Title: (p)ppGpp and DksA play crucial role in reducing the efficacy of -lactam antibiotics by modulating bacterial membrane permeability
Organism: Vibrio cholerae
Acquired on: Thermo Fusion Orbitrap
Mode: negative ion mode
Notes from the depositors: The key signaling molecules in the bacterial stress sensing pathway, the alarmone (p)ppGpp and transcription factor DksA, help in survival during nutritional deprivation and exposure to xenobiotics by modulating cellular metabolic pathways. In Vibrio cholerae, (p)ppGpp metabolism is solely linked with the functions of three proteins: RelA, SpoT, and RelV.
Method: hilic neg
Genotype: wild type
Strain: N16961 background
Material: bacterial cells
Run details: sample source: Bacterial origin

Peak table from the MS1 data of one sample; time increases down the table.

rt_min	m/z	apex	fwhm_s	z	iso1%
7.44	576.952	2.2e4	14	-	-
7.44	942.941	2.1e4	7	-	-
7.44	794.966	2.0e4	9	-	-
7.44	200.973	1.9e4	11	-	-
7.44	594.962	1.8e4	9	-	-
7.44	494.949	1.5e4	16	-	-
7.44	127.018	1.5e4	12	-	-
7.44	141.116	1.5e4	16	-	-
7.44	141.054	1.3e4	12	-	-
7.44	141.058	1.3e4	14	-	-
7.44	141.201	1.2e4	12	-	-
7.44	860.938	1.1e4	12	-	-
7.44	510.980	1.0e4	14	-	-
7.44	460.959	7.7e3	19	-	-
7.44	109.986	7.0e3	11	-	-
7.46	346.974	2.5e4	16	-	-
7.46	238.968	1.9e4	19	-	-
7.46	224.978	1.5e4	5	-	-
7.49	426.962	4.2e4	19	-	-
7.49	142.996	3.7e4	19	-	-
7.49	172.958	3.4e4	5	-	-
7.49	204.971	1.8e4	7	-	-
7.49	548.957	1.5e4	9	-	-
7.49	466.954	1.3e4	7	-	-
7.49	336.971	1.0e4	9	-	-
7.49	296.953	5.6e3	28	-	-
7.52	344.958	3.5e4	11	-	-
7.52	524.939	1.6e4	11	-	-
7.52	302.948	1.6e4	7	-	-
7.52	100.985	1.6e4	9	-	-
7.52	384.951	1.6e4	7	-	-
7.52	222.937	1.1e4	11	-	-
7.52	482.928	1.1e4	9	-	-
7.52	566.923	1.0e4	9	-	-
7.52	622.916	9.4e3	12	-	-
7.52	304.940	9.2e3	7	-	-
7.52	564.931	8.3e3	11	-	-
7.52	646.934	7.7e3	7	-	-
7.52	248.940	7.0e3	12	-	-
7.52	144.975	6.9e3	12	-	-
